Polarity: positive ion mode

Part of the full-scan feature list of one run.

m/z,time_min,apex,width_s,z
180.085,2.12,1.3e2,4,1
142.005,2.16,1.9e2,4,-
538.120,2.26,1.7e2,4,-
146.061,2.32,3.0e2,6,-
247.987,2.32,1.1e2,3,-
226.066,2.33,3.7e2,4,1
210.072,2.35,1.9e2,3,-
186.979,2.35,1.1e2,4,-
192.998,2.36,2.1e2,4,-
186.000,2.36,1.5e2,3,-
192.999,2.37,2.0e2,4,-
145.953,2.37,1.7e2,59,-
166.080,2.49,7.6e2,4,-
120.078,2.49,5.1e2,4,1
167.087,2.49,1.4e2,3,-
240.046,2.49,1.4e2,3,-
197.041,2.50,3.0e2,5,-
385.099,2.52,5.0e2,8,1
520.975,2.52,4.9e2,8,1
223.050,2.52,3.1e2,8,-
518.975,2.52,1.4e2,7,-
146.058,2.53,3.9e2,8,1
517.972,2.53,1.8e2,5,-
534.955,2.53,1.0e2,7,1
433.022,2.58,1.2e2,4,-
141.957,2.60,1.4e2,56,-
220.116,2.64,2.3e2,4,-
186.966,2.66,1.6e2,13,-
536.013,2.79,1.5e2,4,-
192.138,2.80,1.2e2,3,-
113.963,2.82,1.4e2,167,-
140.992,2.84,1.1e2,9,-
158.960,2.86,1.8e2,187,-
287.996,2.92,1.6e2,3,-
246.971,2.92,1.1e2,3,-
140.994,2.97,1.2e2,8,-
485.113,3.00,5.4e2,3,1
186.966,3.04,1.4e2,17,-
477.969,3.05,1.3e2,4,-
477.974,3.06,1.2e2,4,-
188.066,3.14,7.0e2,3,1
205.093,3.14,4.6e2,3,1
414.155,3.32,5.3e2,3,1
550.030,3.32,5.3e2,3,1
252.104,3.32,5.3e2,3,1
548.022,3.32,2.0e2,4,-
234.095,3.32,1.8e2,3,1
202.122,3.33,3.7e2,2,-
308.020,3.33,1.2e2,3,-
422.017,3.33,1.1e2,4,-
504.980,3.34,8.1e2,4,1
130.063,3.34,5.8e2,5,1
207.054,3.34,5.1e2,4,1
369.105,3.34,3.3e2,4,1
508.975,3.34,1.4e2,5,-
502.980,3.34,1.2e2,5,1
186.965,3.41,1.3e2,8,-
145.953,3.42,1.4e2,90,-
757.210,3.49,3.9e2,3,1
184.983,3.56,1.8e2,128,-
458.045,3.61,1.2e2,3,1
140.992,3.62,1.1e2,27,-
741.214,3.68,6.0e3,3,1
595.156,3.68,2.1e3,3,1
433.104,3.68,1.3e3,3,1
797.135,3.68,4.2e2,3,1
769.166,3.68,2.8e2,2,2
651.081,3.68,2.4e2,3,-
530.050,3.68,2.1e2,3,-
1537.363,3.68,1.4e2,2,-
794.128,3.68,1.1e2,3,-
779.173,3.68,1.1e2,2,-
795.138,3.68,1.1e2,3,-
532.052,3.68,1.1e2,3,1
479.986,3.74,1.7e2,3,-
479.990,3.75,1.5e2,4,-
330.023,3.82,6.7e2,3,1
328.024,3.82,1.2e2,2,-
186.966,3.84,1.3e2,15,-
534.991,3.86,6.7e2,3,1
160.072,3.86,6.4e2,4,-
399.115,3.86,6.0e2,3,1
237.065,3.86,4.0e2,3,-
538.986,3.86,1.2e2,4,-
334.011,3.86,1.1e2,3,-
741.221,3.91,1.7e2,5,1
741.216,3.92,1.8e2,5,1
611.155,3.92,4.8e2,3,1
115.963,3.97,3.6e2,634,-
480.161,4.04,2.9e2,3,-
382.138,4.08,2.5e2,3,-
172.094,4.10,3.0e2,3,1
218.099,4.10,1.2e2,3,-
480.160,4.13,1.9e2,3,1
164.018,4.14,1.8e2,3,-
235.624,4.19,4.7e2,2,-
235.545,4.19,3.4e2,2,-
235.845,4.19,1.7e2,2,-
237.185,4.19,1.9e2,4,-
595.152,4.20,6.6e3,3,1
